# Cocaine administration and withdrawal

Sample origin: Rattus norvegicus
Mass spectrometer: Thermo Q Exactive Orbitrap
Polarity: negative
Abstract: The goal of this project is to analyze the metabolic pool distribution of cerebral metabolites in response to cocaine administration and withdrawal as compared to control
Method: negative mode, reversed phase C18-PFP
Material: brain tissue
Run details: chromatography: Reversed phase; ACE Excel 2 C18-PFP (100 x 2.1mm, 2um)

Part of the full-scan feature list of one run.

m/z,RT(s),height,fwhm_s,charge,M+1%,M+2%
632.9,354,9.9e3,9,-,-,-
590.6,354,9.2e3,5,-,-,-
900.5,354,7.9e3,3,-,-,-
960.8,354,6.0e3,4,-,-,-
928.8,355,3.1e4,13,-,-,-
750.2,355,2.9e4,3,-,-,-
747.5,355,2.8e4,5,1,51,-
905.2,355,1.9e4,4,-,-,-
840.1,355,1.8e4,4,-,-,-
664.7,355,1.6e4,5,-,-,-
356.0,355,1.5e4,3,-,-,-
710.0,355,1.5e4,1,-,-,-
935.4,355,1.5e4,2,-,-,-
915.6,355,1.4e4,4,-,-,-
949.6,355,1.4e4,4,-,-,-
914.3,355,1.3e4,5,-,-,-
642.3,355,1.2e4,3,-,-,-
322.4,355,1.2e4,3,-,-,-
848.0,355,1.1e4,3,-,-,-
793.4,355,1.1e4,5,-,-,-
689.6,355,1.1e4,5,-,-,-
701.6,355,1.0e4,3,-,-,-
525.5,355,1.0e4,6,-,-,-
968.6,355,1.0e4,2,-,-,-
526.5,355,9.2e3,5,-,-,-
946.5,355,6.7e3,3,-,-,-
746.5,355,6.0e3,3,-,-,-
983.8,355,6.0e3,2,-,-,-
577.2,355,6.0e3,3,-,-,-
645.6,355,5.1e4,9,-,-,-
284.4,355,4.8e4,5,-,-,-
369.6,355,4.7e4,3,-,-,-
666.1,355,3.8e4,3,-,-,-
903.2,355,2.6e4,9,-,-,-
654.7,355,2.3e4,3,-,-,-
793.8,355,1.9e4,7,-,-,-
907.3,355,1.4e4,4,-,-,-
924.5,355,1.3e4,2,-,-,-
686.2,355,1.2e4,5,-,-,-
926.2,355,9.8e3,3,-,-,-
599.0,355,7.7e3,7,-,-,-
972.8,355,6.4e3,2,-,-,-
368.3,355,4.2e4,3,-,-,-
951.8,355,3.3e4,4,-,-,-
408.6,355,3.1e4,3,-,-,-
299.3,355,3.0e4,3,-,-,-
603.9,355,2.7e4,2,-,-,-
665.5,355,2.5e4,2,-,-,-
687.8,355,2.3e4,3,1,50,-
435.3,355,2.2e4,4,-,-,-
605.1,355,2.2e4,2,-,-,-
892.3,355,1.9e4,9,-,-,-
566.6,355,1.7e4,4,1,44,-
462.4,355,1.7e4,2,1,49,-
886.6,355,1.2e4,2,-,-,-
466.5,355,9.3e3,4,-,-,-
943.1,355,8.9e3,3,-,-,-
250.6,355,8.6e3,2,-,-,-
407.8,355,8.1e3,2,-,-,-
487.4,355,7.7e3,3,-,-,-
653.7,355,6.6e3,2,-,-,-
425.4,355,6.1e3,9,-,-,-
970.5,355,6.1e3,3,-,-,-
410.3,356,2.2e4,4,-,-,-
382.3,356,2.0e4,3,-,-,-
877.7,356,1.9e4,7,-,-,-
778.7,356,7.9e3,3,-,-,-
704.6,356,6.6e3,3,-,-,-
595.4,356,4.4e4,3,-,-,-
519.5,356,1.2e4,3,-,-,-
437.5,356,6.1e3,4,-,-,-
889.4,357,2.6e4,5,-,-,-
647.7,357,2.1e4,2,-,-,-
885.3,357,1.9e4,2,-,-,-
989.0,357,1.9e4,2,-,-,-
988.0,357,1.8e4,3,-,-,-
540.4,357,1.7e4,2,-,-,-
795.2,357,1.4e4,2,-,-,-
930.2,357,1.3e4,7,-,-,-
940.1,357,1.2e4,5,1,75,-
805.1,357,1.2e4,4,-,-,-
851.1,357,1.1e4,2,-,-,-
494.2,357,1.1e4,2,-,-,-
531.4,357,1.1e4,2,-,-,-
495.5,357,1.1e4,3,-,-,-
532.3,357,7.9e3,4,-,-,-
430.4,357,7.7e3,2,-,-,-
957.8,357,7.5e3,2,-,-,-
696.9,357,7.2e3,2,-,-,-
650.8,357,7.1e3,5,-,-,-
781.7,357,6.0e3,3,-,-,-
241.3,357,4.2e4,2,-,-,-
432.4,357,4.1e4,4,-,-,-
577.8,357,3.8e4,2,1,52,-
500.0,357,3.0e4,2,-,-,-
315.1,357,1.8e4,3,-,-,-
635.6,357,1.6e4,5,-,-,-
902.8,357,1.6e4,4,-,-,-
653.3,357,1.3e4,3,-,-,-
541.3,357,1.3e4,2,-,-,-
